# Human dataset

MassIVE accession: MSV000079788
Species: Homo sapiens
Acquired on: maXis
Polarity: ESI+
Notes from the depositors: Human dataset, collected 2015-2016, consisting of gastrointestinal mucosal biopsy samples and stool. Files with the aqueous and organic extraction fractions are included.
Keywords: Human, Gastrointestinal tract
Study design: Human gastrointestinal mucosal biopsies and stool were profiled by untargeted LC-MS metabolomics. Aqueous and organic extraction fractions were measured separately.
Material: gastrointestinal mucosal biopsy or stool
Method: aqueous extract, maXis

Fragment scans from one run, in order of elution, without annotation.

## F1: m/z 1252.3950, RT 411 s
101.072 31
110.071 43
120.081 98
129.103 100
132.102 32
136.077 59
189.125 37
191.122 35
201.125 29
211.147 28
242.153 29
284.126 57
684.876 33
685.116 39

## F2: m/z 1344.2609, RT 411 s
120.081 84
129.102 95
136.076 89
152.058 63
198.127 40
226.154 45
240.099 69
266.158 39
284.125 100
397.211 53
656.601 39
684.871 56
685.117 42
875.129 41

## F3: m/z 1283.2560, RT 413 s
110.070 36
120.080 100
129.101 60
136.075 64
143.117 29
185.092 24
189.123 42
240.101 38
284.123 82
397.205 27
656.345 27
657.092 52
684.858 28
685.114 30

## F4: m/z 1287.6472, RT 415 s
110.071 43
120.080 100
129.102 98
136.075 91
141.102 32
143.119 43
189.123 45
217.080 34
226.118 32
284.127 45
285.129 35
656.843 32
684.618 31
684.871 36

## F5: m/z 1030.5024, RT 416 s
120.080 100
129.102 72
130.085 36
136.076 47
159.093 77
160.092 31
230.109 30
245.097 58
315.160 32
341.152 27
347.226 32
357.176 30
475.280 27
542.225 37

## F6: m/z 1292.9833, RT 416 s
120.080 40
129.102 34
136.075 27
226.082 20
229.082 40
242.148 20
244.092 100
245.093 21
246.105 42
357.139 83
357.174 40
470.222 44
571.270 19
682.293 19

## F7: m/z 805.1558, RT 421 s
110.070 16
120.079 62
129.100 100
130.063 22
132.079 18
136.074 44
141.100 13
159.089 76
185.090 18
185.126 16
213.084 18
226.117 17
226.151 15
286.119 13

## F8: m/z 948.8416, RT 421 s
101.069 19
120.079 63
129.100 100
130.062 24
136.074 45
155.078 22
159.089 88
169.132 25
185.163 28
207.109 20
213.084 23
226.154 22
809.420 21
893.973 22

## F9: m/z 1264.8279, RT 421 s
120.080 44
129.100 75
136.072 100
141.102 35
169.093 31
213.157 36
226.119 40
284.122 71
327.128 32
460.241 39
584.914 32
649.586 36
684.864 41
944.519 32

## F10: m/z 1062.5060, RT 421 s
120.079 92
129.101 100
136.073 52
157.130 28
159.089 76
169.133 29
185.122 28
201.121 45
213.087 31
226.119 25
231.094 27
240.130 26
368.188 26
944.012 25

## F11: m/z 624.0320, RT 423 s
477.989 5
540.005 13
558.016 4
622.030 100

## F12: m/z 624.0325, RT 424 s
477.989 5
540.005 12
622.030 100

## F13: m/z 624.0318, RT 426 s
477.988 5
540.005 12
558.016 4
622.030 100

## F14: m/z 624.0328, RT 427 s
477.987 4
540.005 10
558.015 4
622.030 100

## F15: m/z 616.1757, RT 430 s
498.148 3
555.167 3
556.166 2
557.163 42
558.165 14
559.165 2
614.180 6
616.176 100

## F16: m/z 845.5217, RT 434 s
110.070 44
120.078 60
129.100 100
130.062 29
132.079 21
136.073 92
159.089 86
183.147 30
201.119 34
211.139 28
226.116 26
238.114 29
341.213 23
616.164 27

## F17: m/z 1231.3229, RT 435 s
103.054 14
110.067 14
120.078 20
129.100 14
136.074 14
141.101 15
211.142 12
217.077 11
571.172 19
572.167 11
615.158 100
616.163 62
617.167 25
1231.325 29

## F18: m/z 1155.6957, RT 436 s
120.078 100
129.099 80
136.073 94
157.131 46
204.132 52
235.016 54
313.178 45
334.048 39
393.079 55
522.120 70
616.166 59
794.388 78
907.468 52
1091.590 40

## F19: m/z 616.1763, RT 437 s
498.149 4
555.165 3
557.163 48
558.166 19
559.166 4
614.181 6
616.177 100

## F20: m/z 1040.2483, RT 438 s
120.080 100
129.102 79
136.075 87
183.149 31
204.133 48
235.020 31
242.149 30
244.092 33
315.128 40
616.174 86
617.175 37
631.336 37
794.401 44
907.485 31

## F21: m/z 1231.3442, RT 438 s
120.081 13
129.102 12
136.075 11
498.153 12
571.177 42
572.178 20
573.178 8
613.170 13
614.181 8
615.166 100
616.174 77
617.177 21
1213.336 8
1231.346 31

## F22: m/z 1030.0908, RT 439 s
120.080 80
129.101 70
136.075 47
159.092 44
200.103 100
216.132 39
239.148 35
257.123 38
271.140 54
616.176 60
651.995 46
652.333 45
652.670 38
676.012 35

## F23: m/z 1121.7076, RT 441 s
120.080 97
129.102 93
136.076 80
204.133 94
244.094 61
314.116 76
315.129 65
326.170 100
454.228 88
525.263 68
794.403 97
907.490 67
1020.570 64
1091.604 60

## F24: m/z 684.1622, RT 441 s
120.079 52
129.102 52
130.064 30
136.075 59
159.091 36
341.212 32
521.140 75
522.135 37
594.166 80
595.166 43
616.186 36
638.152 36
656.166 100
657.168 75

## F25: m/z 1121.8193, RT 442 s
120.080 80
129.102 71
136.076 44
183.149 50
204.134 48
244.093 43
284.195 40
314.117 62
315.127 90
326.170 100
454.228 49
525.265 39
794.403 70
907.487 65

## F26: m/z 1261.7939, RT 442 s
120.079 46
136.074 42
183.148 48
204.134 60
314.117 62
315.128 50
326.171 100
454.230 53
631.339 51
741.327 45
794.404 75
907.485 51
1020.569 56
1091.609 50

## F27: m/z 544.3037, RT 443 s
90.935 12
133.059 11
145.103 12
161.819 12
162.112 100
162.153 12
226.160 11
227.148 10
359.240 11
374.126 13
383.203 14
442.096 10
477.184 11
485.234 22

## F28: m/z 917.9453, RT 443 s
120.081 97
129.102 92
136.075 100
171.113 28
183.149 46
204.134 48
211.142 29
244.092 53
284.195 44
315.130 64
326.170 64
454.229 32
794.401 54
907.489 37

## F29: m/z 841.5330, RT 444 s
110.071 29
120.080 93
129.102 81
136.075 100
157.132 31
183.149 31
201.124 40
204.132 32
244.092 40
315.128 32
326.169 40
616.173 47
617.176 28
794.404 58

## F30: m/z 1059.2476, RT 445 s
129.101 83
200.101 100
228.135 43
240.096 55
240.136 43
257.124 63
271.138 51
411.199 42
499.283 58
652.002 57
652.338 55
675.678 58
676.012 55
755.718 75

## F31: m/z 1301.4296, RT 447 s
120.080 82
129.101 43
136.077 56
219.114 34
282.145 61
300.155 65
369.176 43
387.186 43
498.220 100
616.173 40
617.179 40
629.312 48
632.387 37
700.340 36

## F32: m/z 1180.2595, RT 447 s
110.070 39
120.081 30
129.102 100
136.074 58
173.131 31
186.077 30
233.172 32
244.094 35
287.095 37
454.288 31
616.173 66
659.050 35
709.378 33
1047.587 48

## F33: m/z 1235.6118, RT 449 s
104.055 36
120.080 56
129.101 64
136.073 67
185.130 38
189.123 37
244.088 48
397.211 35
454.278 30
615.172 50
616.173 100
617.174 55
977.987 35
1205.565 32

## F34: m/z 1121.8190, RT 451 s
120.081 74
129.102 67
136.075 93
183.148 55
185.127 48
204.134 83
211.142 47
244.093 81
284.197 53
314.114 73
315.129 92
326.171 100
631.339 62
794.399 56

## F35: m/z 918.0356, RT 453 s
110.070 30
120.081 100
129.102 80
136.075 85
157.134 24
159.091 33
183.148 24
201.124 26
204.133 29
244.091 31
315.130 23
326.169 40
388.152 23
525.264 22

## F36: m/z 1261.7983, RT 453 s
120.081 69
129.101 62
136.075 65
183.147 39
204.132 75
313.187 37
314.115 81
315.131 44
326.172 100
455.239 37
741.321 41
794.398 52
907.486 35
1091.608 32

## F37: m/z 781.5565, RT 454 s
110.072 38
120.080 87
129.101 72
130.064 28
136.075 100
155.115 29
159.091 52
185.096 30
195.113 23
197.128 24
201.123 26
205.101 23
215.135 30
240.132 22

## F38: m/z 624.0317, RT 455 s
477.989 5
540.005 12
558.015 4
622.030 100

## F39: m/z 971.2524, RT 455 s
101.071 42
120.079 78
129.101 98
136.076 48
169.098 38
183.112 44
200.101 100
240.134 52
271.139 68
339.166 46
342.178 41
652.000 44
652.337 52
675.673 65

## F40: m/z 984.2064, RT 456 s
110.071 28
120.080 99
129.101 83
136.075 100
137.080 29
159.092 70
167.085 44
171.115 26
187.087 35
198.085 38
216.134 38
257.128 29
334.136 32
366.130 28

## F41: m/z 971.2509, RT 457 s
110.071 26
120.081 47
129.101 66
136.074 37
159.078 40
200.103 100
200.136 26
226.119 31
257.123 33
271.140 42
287.138 32
339.164 35
651.999 54
652.661 52

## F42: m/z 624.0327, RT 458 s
477.988 4
540.005 12
622.030 100

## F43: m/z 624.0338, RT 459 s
477.989 5
540.005 14
558.015 5
622.029 100

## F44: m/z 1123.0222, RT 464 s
110.069 40
120.079 100
129.101 67
136.075 65
183.146 39
204.087 40
230.114 45
244.089 73
326.167 47
341.218 44
357.140 42
388.254 41
794.407 39
998.541 39

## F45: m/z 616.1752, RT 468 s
129.101 3
235.056 2
437.189 6
438.200 2
498.148 3
499.143 2
543.144 2
555.167 5
556.171 4
557.162 50
558.170 12
559.165 4
614.180 5
616.174 100

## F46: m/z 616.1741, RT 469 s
189.086 2
241.907 2
244.123 2
303.958 2
498.151 6
540.001 2
543.145 3
555.168 3
557.162 45
558.015 2
558.165 14
559.172 4
614.178 6
616.173 100

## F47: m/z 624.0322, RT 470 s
477.987 5
540.005 11
622.030 100

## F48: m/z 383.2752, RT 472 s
140.992 13
159.006 11
159.117 10
168.987 11
198.925 15
229.122 14
248.992 11
263.084 10
295.190 17
311.946 10
322.970 11
331.213 14
342.004 10
383.276 100

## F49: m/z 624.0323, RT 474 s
477.989 5
540.005 12
558.015 4
622.029 100

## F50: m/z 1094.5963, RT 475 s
120.080 100
129.103 74
136.072 31
138.052 31
143.116 22
159.090 24
189.086 21
204.085 31
213.088 23
234.109 28
242.150 25
244.087 26
344.177 23
467.259 22

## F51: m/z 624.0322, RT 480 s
477.988 6
540.005 13
558.015 4
622.029 100

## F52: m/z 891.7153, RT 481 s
110.071 27
120.080 76
129.102 100
136.076 73
157.095 34
159.090 38
171.112 31
173.129 25
177.100 27
199.110 24
201.120 43
228.133 23
234.123 24
343.153 24

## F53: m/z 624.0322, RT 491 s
477.988 5
540.005 13
622.029 100

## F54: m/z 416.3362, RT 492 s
105.069 8
119.085 19
139.114 11
144.101 12
145.049 10
185.986 9
204.129 18
219.219 13
228.081 8
251.028 8
280.299 18
331.956 8
339.251 12
416.334 100

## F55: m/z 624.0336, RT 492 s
477.989 5
540.005 13
558.015 4
622.029 100

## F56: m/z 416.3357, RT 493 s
119.084 17
127.005 11
133.065 27
144.103 31
152.066 13
157.988 14
175.024 15
185.049 12
187.981 11
191.097 12
219.211 13
329.267 15
337.202 12
416.335 100

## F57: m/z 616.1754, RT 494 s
214.085 5
290.003 5
393.968 6
417.427 5
427.195 5
463.240 5
525.504 5
540.002 6
555.168 6
557.163 34
558.164 19
559.167 6
614.178 10
616.174 100

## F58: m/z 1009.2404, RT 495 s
120.081 90
129.102 100
159.090 42
169.133 39
173.128 70
187.070 42
201.122 39
216.100 40
259.106 52
330.159 35
716.440 83
823.508 42
824.010 34
889.533 42

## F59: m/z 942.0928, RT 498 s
102.056 17
120.080 100
129.102 57
136.074 18
159.090 24
187.073 23
216.096 34
241.076 18
259.105 22
716.435 27
716.941 17
823.510 29
824.008 19
824.507 19

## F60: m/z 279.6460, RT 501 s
98.984 23
104.106 22
112.991 26
124.999 40
149.024 36
154.944 16
156.889 21
166.061 33
176.997 21
180.958 15
184.073 100
185.073 16
192.907 17
240.101 45

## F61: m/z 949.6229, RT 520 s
104.107 9
184.073 22
478.327 6
496.339 100
497.341 33
498.343 5

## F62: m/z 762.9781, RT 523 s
104.107 100
120.077 23
146.980 11
159.091 14
184.073 48
459.251 54
460.247 10
478.327 21
496.337 23
497.339 14
515.313 11
515.812 11
518.321 64
519.326 14

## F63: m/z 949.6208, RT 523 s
104.107 24
120.079 15
129.104 10
136.076 6
159.090 8
184.073 27
187.071 6
201.119 8
216.096 6
496.338 100
497.340 29
498.339 8
518.318 13
519.327 9

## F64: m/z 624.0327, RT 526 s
477.988 5
540.005 12
558.015 4
622.029 100

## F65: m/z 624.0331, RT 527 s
477.987 4
540.005 11
622.029 100

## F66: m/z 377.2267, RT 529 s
98.985 7
112.086 11
125.001 15
136.932 15
137.094 10
158.888 9
184.071 100
185.014 11
185.081 10
212.114 7
230.078 7
230.131 7
263.823 7
265.138 7

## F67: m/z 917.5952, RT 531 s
120.081 11
129.102 9
159.091 13
216.063 9
266.283 15
308.294 9
339.288 86
340.291 25
420.282 10
438.295 65
439.298 9
462.294 21
480.308 100
481.307 28

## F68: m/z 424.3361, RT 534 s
104.112 10
110.100 13
144.099 24
145.101 14
165.131 9
184.069 13
263.233 12
296.052 9
317.176 12
322.299 11
335.203 13
358.088 9
364.651 9
424.338 100

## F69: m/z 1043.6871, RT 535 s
104.106 17
184.071 25
504.336 5
522.348 100
523.351 34
524.353 8
1043.687 15

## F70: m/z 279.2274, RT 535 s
95.086 25
104.105 44
112.990 23
118.919 34
131.084 22
136.930 53
154.937 53
162.945 33
167.084 28
180.953 35
184.071 100
192.953 27
195.079 28
198.964 24

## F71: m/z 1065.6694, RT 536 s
104.105 39
129.102 9
184.070 9
485.257 29
486.260 9
496.333 5
522.345 19
523.350 10
536.359 7
544.329 100
544.410 4
545.331 36
546.337 8
1065.667 14

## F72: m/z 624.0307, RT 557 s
477.989 6
540.005 12
558.015 5
622.029 100

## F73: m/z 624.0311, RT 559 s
540.006 11
622.030 100

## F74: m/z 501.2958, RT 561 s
120.967 10
192.959 7
195.005 10
210.964 6
290.935 6
308.947 10
341.303 38
342.307 6
364.973 9
439.215 6
443.253 23
461.263 100
462.266 9
477.228 15

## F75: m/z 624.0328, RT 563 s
477.989 6
540.004 10
622.029 100

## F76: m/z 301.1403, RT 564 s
112.988 33
118.921 44
121.014 41
136.931 100
137.007 61
153.004 41
154.942 26
162.947 30
180.955 28
184.072 58
192.955 57
198.964 29
210.966 32
301.142 30

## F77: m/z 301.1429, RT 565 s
104.105 40
112.990 24
121.015 41
125.001 31
136.932 100
154.943 72
159.113 26
162.948 34
166.060 30
172.954 30
184.076 98
198.973 27
210.970 82
216.973 26

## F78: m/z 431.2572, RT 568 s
98.973 15
113.000 56
149.024 33
155.995 14
156.077 15
157.199 15
169.028 100
171.028 21
207.982 14
214.014 15
233.166 14
342.132 15
343.977 15
429.322 20

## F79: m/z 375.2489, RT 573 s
105.069 10
138.979 9
151.926 11
154.931 9
170.068 9
185.084 9
210.964 10
233.213 11
254.143 9
256.940 9
261.060 9
310.865 10
353.200 9
375.250 100

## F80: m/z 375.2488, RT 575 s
121.009 13
125.001 9
147.123 11
173.900 10
176.986 9
246.957 9
270.238 13
288.938 9
294.837 10
295.199 9
313.218 12
339.037 12
341.273 9
375.247 100

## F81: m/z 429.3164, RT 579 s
104.106 6
113.000 10
159.062 6
169.021 9
182.089 5
238.954 5
247.004 7
272.051 5
286.177 5
288.040 5
391.218 5
405.116 6
426.352 5
429.317 100

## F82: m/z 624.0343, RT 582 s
477.991 6
540.008 12
558.016 4
622.032 100

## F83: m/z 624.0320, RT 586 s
477.988 6
540.005 13
558.015 4
622.029 100

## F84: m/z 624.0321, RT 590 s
477.987 5
540.005 11
558.014 4
622.029 100

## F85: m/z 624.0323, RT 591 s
477.988 4
540.005 12
622.029 100

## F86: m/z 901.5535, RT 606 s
113.000 6
120.082 9
129.102 11
169.025 100
170.027 6
187.039 7
265.253 7
339.288 70
340.292 18
433.270 30
434.268 12
473.252 6
474.265 7
716.447 5

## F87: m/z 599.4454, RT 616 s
139.028 7
157.053 7
174.060 7
220.109 7
259.860 8
321.242 13
341.305 28
342.301 14
346.903 9
427.457 8
447.730 8
493.371 8
546.744 8
599.448 100

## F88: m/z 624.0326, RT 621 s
477.988 6
540.004 13
558.015 4
622.029 100

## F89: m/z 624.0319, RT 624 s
477.989 5
540.004 14
558.015 5
622.029 100

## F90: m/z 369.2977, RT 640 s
97.972 13
109.102 15
111.117 13
126.978 14
142.995 16
171.003 14
173.992 14
184.981 16
189.006 20
192.086 13
229.166 14
268.297 22
311.189 13
369.296 100

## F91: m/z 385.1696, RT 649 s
122.974 51
140.985 100
151.008 48
155.000 60
167.001 98
168.981 44
170.977 51
170.995 63
176.997 61
189.006 97
201.022 49
203.035 50
209.010 47
215.019 66
